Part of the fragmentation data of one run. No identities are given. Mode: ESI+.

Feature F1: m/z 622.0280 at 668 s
125.998  56; 137.010  34; 175.149  33; 199.144  33; 245.934  51; 246.921  43
274.931  43; 331.951  108; 351.955  69; 411.983  34; 415.978  40; 475.993  57
477.991  50; 540.000  56; 614.832  34; 619.383  100; 620.362  45; 622.029  1000

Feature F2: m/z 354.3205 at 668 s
75.026  229; 95.015  111; 107.051  199; 117.076  281; 121.070  133; 131.087  125
147.086  144; 184.075  1000; 249.183  118; 264.268  391; 265.235  114; 315.281  111
331.307  284; 332.312  273; 343.289  136; 344.287  125; 352.270  140; 354.319  804

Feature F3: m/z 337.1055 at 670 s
97.099  175; 127.109  86; 133.975  82; 223.100  134; 253.970  74; 270.122  59
270.991  45; 319.271  56; 319.308  71; 335.138  74; 335.217  63; 337.106  1000

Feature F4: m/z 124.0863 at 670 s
123.055  1000; 124.060  217; 124.087  761

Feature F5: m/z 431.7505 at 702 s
86.097  212; 153.995  135; 163.009  174; 179.007  326; 184.073  1000; 185.011  209
189.005  215; 193.002  141; 201.018  144; 237.013  124; 239.015  121; 262.034  147
287.112  159; 357.193  124; 382.168  138; 385.169  147; 419.277  144; 429.378  159

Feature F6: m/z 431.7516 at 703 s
86.097  776; 124.999  229; 140.984  201; 142.980  238; 169.014  294; 184.075  1000
189.007  439; 191.001  486; 203.024  210; 229.052  234; 245.054  215; 275.055  234
304.132  378; 315.090  421; 382.173  341; 385.166  285; 387.162  229; 429.284  224

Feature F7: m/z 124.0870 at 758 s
116.972  57; 124.087  1000

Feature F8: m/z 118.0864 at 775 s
116.971  112; 117.067  34; 117.957  140; 117.982  21; 118.086  1000

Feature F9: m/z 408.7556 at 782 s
86.093  654; 97.099  420; 143.000  420; 157.016  568; 163.019  926; 167.002  679
176.988  679; 184.075  963; 185.009  420; 189.005  654; 192.999  568; 199.029  1000
203.023  642; 258.000  568; 271.096  580; 337.157  741; 338.159  407; 339.157  901

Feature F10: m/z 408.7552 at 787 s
86.094  409; 124.997  256; 163.016  428; 165.018  260; 181.021  349; 184.073  293
185.012  409; 189.006  907; 191.003  386; 201.014  237; 211.079  270; 219.032  279
239.230  395; 255.090  316; 337.173  1000; 338.175  465; 339.165  563; 357.196  470

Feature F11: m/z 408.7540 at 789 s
86.098  386; 104.111  120; 157.017  143; 163.014  241; 169.011  109; 169.034  141
174.990  243; 176.987  216; 184.074  359; 185.016  109; 189.003  304; 199.010  152
229.037  120; 337.128  109; 337.167  1000; 338.175  139; 339.164  548; 357.192  111

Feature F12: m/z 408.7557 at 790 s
86.094  638; 140.983  266; 157.020  258; 163.014  251; 169.014  163; 172.918  181
174.991  313; 184.073  196; 189.005  186; 199.028  189; 231.045  173; 335.156  199
337.167  1000; 338.174  274; 339.167  416; 340.168  271; 357.196  261; 408.757  147

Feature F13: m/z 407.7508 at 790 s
86.095  142; 87.102  96; 125.000  125; 154.991  104; 163.017  330; 174.991  137
184.074  441; 189.005  205; 191.005  119; 203.024  154; 225.042  148; 229.032  87
239.062  95; 337.169  1000; 338.179  107; 339.168  327; 357.196  119; 358.191  108

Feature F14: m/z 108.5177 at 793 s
97.009  456; 98.016  291; 102.945  279; 106.015  1000

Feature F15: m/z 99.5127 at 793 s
79.001  121; 88.003  178; 89.006  92; 89.949  79; 97.009  1000

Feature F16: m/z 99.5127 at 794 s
88.004  242; 94.943  54; 97.009  1000; 98.007  127

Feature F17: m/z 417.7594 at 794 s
86.096  646; 118.972  354; 124.999  798; 163.018  606; 171.031  515; 177.979  354
178.999  354; 184.072  586; 189.005  485; 328.183  455; 329.157  586; 332.160  646
334.171  455; 335.201  374; 349.187  394; 367.206  374; 399.776  1000; 399.951  384

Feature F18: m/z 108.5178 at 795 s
89.007  138; 97.014  554; 98.014  1000; 100.010  190; 105.015  113; 106.017  128

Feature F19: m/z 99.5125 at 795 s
78.998  155; 88.005  481; 89.004  94; 97.011  1000; 98.007  417

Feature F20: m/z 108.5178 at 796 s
89.010  284; 96.942  213; 97.013  539; 98.011  1000; 103.134  206

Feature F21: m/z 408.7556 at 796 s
86.096  313; 125.000  218; 140.983  121; 163.015  363; 169.016  99; 184.074  320
185.011  131; 189.007  375; 191.001  128; 199.027  111; 334.170  312; 335.149  104
337.168  1000; 338.171  143; 339.167  382; 346.193  129; 354.195  273; 357.197  203

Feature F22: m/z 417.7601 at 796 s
146.979  434; 163.013  639; 170.996  458; 174.992  771; 184.071  687; 185.015  470
188.996  711; 203.021  434; 221.021  434; 241.085  446; 329.167  1000; 331.180  735
337.092  614; 349.186  458; 367.202  1000; 369.192  458; 372.206  470; 408.749  434

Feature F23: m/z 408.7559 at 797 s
86.096  345; 125.000  474; 163.014  344; 174.990  170; 176.986  146; 181.027  148
184.073  420; 189.007  288; 191.000  196; 203.019  233; 334.171  290; 337.167  1000
338.169  311; 339.176  346; 341.161  121; 346.194  117; 354.200  375; 357.196  280

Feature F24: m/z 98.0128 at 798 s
88.002  1000; 95.012  289; 96.015  413; 98.013  464

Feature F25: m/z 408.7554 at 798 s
86.097  325; 125.000  210; 131.001  161; 163.016  549; 169.014  153; 174.988  185
184.071  298; 189.008  405; 203.024  285; 331.219  287; 334.171  448; 337.169  1000
339.163  315; 349.192  152; 352.178  211; 354.200  283; 357.198  167; 408.750  261

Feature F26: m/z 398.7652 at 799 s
86.096  140; 125.000  62; 163.017  94; 184.075  94; 311.194  37; 313.207  99
319.198  157; 320.199  34; 321.212  51; 331.216  223; 337.207  1000; 338.211  176
339.223  431; 340.225  116; 355.216  205; 357.226  164; 387.761  57; 398.764  508

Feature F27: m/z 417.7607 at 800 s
86.095  193; 125.000  203; 163.015  329; 184.077  158; 189.009  135; 216.978  126
313.206  138; 331.217  357; 338.217  112; 339.223  1000; 340.230  189; 357.231  354
370.204  126; 386.759  126; 392.303  121; 399.771  636; 400.278  142; 408.778  340

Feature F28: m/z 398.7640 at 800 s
86.096  45; 125.002  53; 163.016  115; 181.024  29; 184.075  57; 216.983  35
313.206  98; 319.194  171; 329.202  37; 331.219  295; 337.207  1000; 338.209  124
339.222  484; 340.225  104; 355.217  148; 357.233  155; 358.233  46; 398.764  541

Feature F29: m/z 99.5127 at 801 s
88.004  595; 88.020  111; 97.009  1000; 97.029  193; 98.007  55

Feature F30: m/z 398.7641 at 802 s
86.096  139; 124.999  122; 163.017  113; 184.075  68; 216.981  60; 313.206  135
319.197  196; 321.211  62; 331.217  288; 337.207  1000; 338.208  258; 339.221  399
340.226  103; 355.216  147; 357.234  164; 358.233  68; 367.198  57; 398.762  391

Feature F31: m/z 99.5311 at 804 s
78.991  118; 79.021  118; 87.004  765; 88.004  837; 88.024  1000; 96.008  665
97.010  874; 97.997  154

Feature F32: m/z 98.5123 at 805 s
87.002  701; 88.004  91; 88.026  88; 90.949  82; 96.008  1000; 96.088  40
97.012  140

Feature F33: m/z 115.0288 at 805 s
74.937  287; 84.959  160; 90.948  1000; 93.952  155; 95.017  182; 102.947  133
104.011  188; 112.999  177

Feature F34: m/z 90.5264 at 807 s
77.998  91; 79.018  242; 86.016  86; 87.004  1000; 88.024  509; 88.121  29

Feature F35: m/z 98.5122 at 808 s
77.998  47; 86.956  41; 87.003  775; 87.079  64; 88.002  48; 90.919  62
90.948  40; 96.010  1000; 97.009  273

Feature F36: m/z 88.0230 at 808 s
77.997  723; 86.006  1000; 86.499  638

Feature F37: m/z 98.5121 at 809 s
86.011  85; 87.003  1000; 88.003  50; 88.023  201; 90.948  83; 92.031  66
94.010  45; 95.011  114; 96.009  707; 97.011  138

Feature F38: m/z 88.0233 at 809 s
85.007  351; 85.519  245; 86.007  1000

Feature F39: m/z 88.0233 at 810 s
78.000  1000; 86.005  693

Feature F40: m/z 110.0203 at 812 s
77.999  98; 86.007  42; 87.004  1000; 88.006  33; 90.947  35; 95.011  29
96.010  608; 97.010  55; 97.039  11; 98.014  96; 99.013  315; 99.949  80
104.019  13; 105.014  42; 107.021  34; 108.020  46; 110.020  53

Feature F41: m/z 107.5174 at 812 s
84.016  521; 85.009  135; 86.006  257; 86.109  164; 87.004  585; 93.020  1000
93.053  222; 95.011  298; 95.030  123; 96.009  327; 96.026  199; 102.027  193
103.025  175; 105.026  187

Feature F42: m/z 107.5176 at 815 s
86.006  617; 87.007  475; 91.871  167; 93.019  1000; 94.971  225; 95.014  642
97.951  200; 105.030  283; 106.001  92

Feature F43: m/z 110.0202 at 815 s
77.999  47; 86.005  19; 87.004  1000; 87.032  11; 88.006  40; 90.948  44
95.012  18; 96.010  793; 97.008  35; 97.871  12; 98.013  114; 99.013  155
99.947  39; 105.016  98; 106.016  18; 107.019  14; 110.019  67

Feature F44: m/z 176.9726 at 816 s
113.965  87; 126.957  94; 130.977  119; 131.003  822; 135.945  143; 141.958  157
143.997  115; 146.960  268; 149.013  1000; 150.983  119; 152.986  101; 158.954  105
160.966  112; 162.971  300; 167.024  892; 168.960  87; 174.000  108; 176.974  268

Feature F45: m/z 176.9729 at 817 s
86.953  127; 100.992  112; 112.026  116; 119.051  207; 127.986  112; 130.086  100
131.003  693; 141.958  112; 149.013  1000; 150.016  167; 153.936  96; 153.961  108
153.979  116; 154.144  120; 162.975  124; 165.977  143; 167.022  853; 176.971  199

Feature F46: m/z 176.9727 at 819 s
101.961  196; 114.970  301; 119.051  123; 125.018  142; 131.003  425; 144.979  123
146.960  219; 149.013  1000; 150.007  119; 155.980  132; 156.006  137; 158.030  146
158.964  416; 162.980  347; 166.925  142; 167.025  584; 171.948  142; 176.973  393

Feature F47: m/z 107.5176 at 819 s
75.012  286; 77.998  116; 86.008  1000; 87.005  768; 88.954  152; 93.004  393
93.021  938; 95.010  428; 97.008  277; 98.964  125; 104.014  223; 105.033  741
106.017  214

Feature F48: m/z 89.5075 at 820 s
77.004  13; 77.999  87; 79.023  19; 82.995  40; 86.006  66; 87.004  1000
87.040  12; 87.996  15

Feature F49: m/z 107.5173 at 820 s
84.016  166; 85.019  145; 86.006  813; 87.004  140; 93.019  1000; 95.013  378
95.993  114; 96.006  114; 98.017  280; 99.001  166; 102.027  166

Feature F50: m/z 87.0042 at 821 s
75.011  203; 77.000  406; 82.980  219; 83.999  516; 84.016  1000; 87.003  562

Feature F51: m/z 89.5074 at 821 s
77.003  21; 77.999  43; 79.017  19; 82.998  17; 85.988  14; 86.004  46
87.004  1000; 87.058  17; 87.105  21; 88.006  15

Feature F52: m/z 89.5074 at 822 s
78.001  22; 81.936  14; 82.996  14; 86.006  27; 86.978  21; 87.005  1000

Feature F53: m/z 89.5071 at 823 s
78.000  49; 86.006  13; 86.981  28; 87.005  1000; 87.052  14; 87.065  26
87.113  16; 88.006  14

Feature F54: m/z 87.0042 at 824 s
75.191  1000; 76.515  617; 84.016  617

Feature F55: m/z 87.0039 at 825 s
74.975  448; 84.009  466; 87.005  1000

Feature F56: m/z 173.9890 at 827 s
85.951  96; 107.133  96; 115.960  111; 122.019  188; 127.958  107; 131.929  360
131.999  172; 132.101  100; 133.929  100; 143.994  100; 148.981  161; 149.940  1000
150.013  874; 150.974  609; 151.940  299; 160.990  199; 163.020  138; 167.951  115

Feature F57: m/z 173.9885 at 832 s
87.937  148; 97.969  95; 122.019  201; 124.992  109; 130.968  141; 131.928  239
132.007  120; 132.900  95; 134.005  95; 148.982  313; 149.939  490; 150.013  1000
150.975  366; 151.937  289; 155.975  123; 156.965  109; 160.989  137; 167.955  172

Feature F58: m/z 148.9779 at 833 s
112.987  561; 114.091  1000; 116.937  227; 121.967  333; 123.965  379; 129.017  364
130.088  819; 132.104  242; 144.984  379; 148.975  682

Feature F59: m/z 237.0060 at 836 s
131.001  127; 133.957  98; 135.950  119; 143.994  107; 149.060  102; 164.984  1000
165.993  160; 166.983  180; 177.012  119; 177.996  517; 194.017  139; 194.978  193
195.015  295; 206.986  111; 208.004  180; 209.010  107; 233.918  160; 234.964  107

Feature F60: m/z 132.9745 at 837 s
74.936  145; 86.097  850; 90.904  139; 90.947  382; 92.899  127; 92.948  145
106.009  139; 108.955  116; 112.029  266; 112.078  156; 113.014  156; 113.964  1000
114.969  347; 115.962  272; 120.021  145; 121.955  81; 122.018  127; 123.027  150

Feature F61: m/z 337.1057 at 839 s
180.001  81; 191.944  103; 211.026  110; 224.908  81; 233.802  87; 236.942  97
244.866  84; 260.995  81; 273.856  84; 293.051  84; 296.932  87; 301.889  126
308.912  106; 311.883  90; 321.953  84; 324.887  135; 335.182  90; 337.107  1000

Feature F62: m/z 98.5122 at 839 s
78.000  31; 87.004  641; 88.953  13; 90.015  42; 90.949  64; 91.060  25
95.008  39; 95.872  20; 96.009  1000; 96.985  18

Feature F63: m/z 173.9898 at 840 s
89.933  116; 90.903  111; 115.039  111; 122.018  222; 130.967  106; 131.926  374
144.002  192; 145.972  126; 148.981  126; 149.940  348; 149.984  247; 150.013  1000
151.937  626; 155.973  116; 156.954  131; 163.958  172; 164.979  182; 173.987  344

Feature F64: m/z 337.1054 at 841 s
151.010  131; 169.018  111; 178.005  123; 189.001  127; 204.881  164; 205.969  115
237.972  115; 238.882  111; 239.048  123; 268.218  115; 273.997  123; 275.893  188
280.286  115; 280.932  168; 281.920  111; 287.944  127; 304.814  119; 337.107  1000

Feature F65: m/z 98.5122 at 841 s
77.999  25; 86.007  94; 87.004  684; 88.006  24; 90.946  17; 90.966  32
96.010  1000

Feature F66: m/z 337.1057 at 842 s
131.005  93; 140.036  83; 149.013  83; 151.006  80; 180.889  83; 198.971  80
235.010  97; 241.971  135; 242.993  80; 247.910  83; 248.993  107; 254.951  118
271.866  111; 279.196  80; 282.930  100; 291.024  90; 308.350  107; 337.108  1000

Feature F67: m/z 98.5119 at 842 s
87.004  1000; 87.058  25; 90.947  55; 96.009  916

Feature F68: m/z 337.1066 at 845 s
210.007  107; 215.952  107; 233.843  90; 235.866  107; 238.915  84; 241.028  75
242.990  96; 263.008  102; 265.888  81; 290.907  84; 292.000  78; 294.940  99
303.799  102; 303.929  87; 317.904  96; 319.284  99; 335.131  161; 337.108  1000

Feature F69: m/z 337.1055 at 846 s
123.116  76; 149.015  155; 169.028  79; 176.997  73; 187.034  82; 205.016  73
219.867  79; 222.849  85; 244.958  164; 252.957  73; 265.908  139; 269.989  98
275.862  95; 278.069  91; 303.883  76; 309.902  91; 335.157  76; 337.104  1000

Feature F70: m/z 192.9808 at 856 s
108.977  80; 115.954  104; 132.959  183; 134.972  127; 143.949  116; 144.945  100
146.963  100; 146.998  108; 147.029  88; 148.994  422; 163.977  96; 164.982  721
166.993  96; 167.024  155; 168.966  80; 178.959  147; 182.984  203; 192.981  1000

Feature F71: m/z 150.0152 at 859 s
88.065  214; 89.061  104; 115.035  127; 128.003  214; 132.005  156; 132.102  1000
132.165  87; 134.055  110; 139.025  145; 146.986  121; 147.034  191; 150.014  497

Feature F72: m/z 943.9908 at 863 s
245.125  102; 363.984  143; 613.274  107; 658.075  112; 668.184  102; 669.725  138
674.021  107; 707.713  97; 723.753  112; 743.706  107; 755.430  184; 757.425  112
762.715  107; 793.204  153; 803.230  117; 823.077  148; 824.420  102; 943.980  1000

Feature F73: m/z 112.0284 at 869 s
93.022  188; 97.009  74; 99.020  120; 105.024  46; 106.012  142; 106.031  52
106.860  36; 109.017  128; 109.038  79; 112.030  1000

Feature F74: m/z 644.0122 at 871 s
244.887  92; 387.771  103; 408.909  118; 408.977  88; 430.902  160; 453.799  122
461.842  84; 500.370  134; 502.164  111; 505.943  122; 517.881  107; 526.504  111
532.995  84; 543.817  118; 551.307  84; 579.458  95; 608.728  92; 644.015  1000

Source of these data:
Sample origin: Mus musculus
Acquired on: Bruker impact HD (Q-TOF)
Preparation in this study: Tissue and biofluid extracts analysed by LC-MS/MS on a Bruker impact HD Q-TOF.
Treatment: poly(I:C) (maternal immune stimulation)
Time: embryonic day 17.5
Material: fetal liver
Data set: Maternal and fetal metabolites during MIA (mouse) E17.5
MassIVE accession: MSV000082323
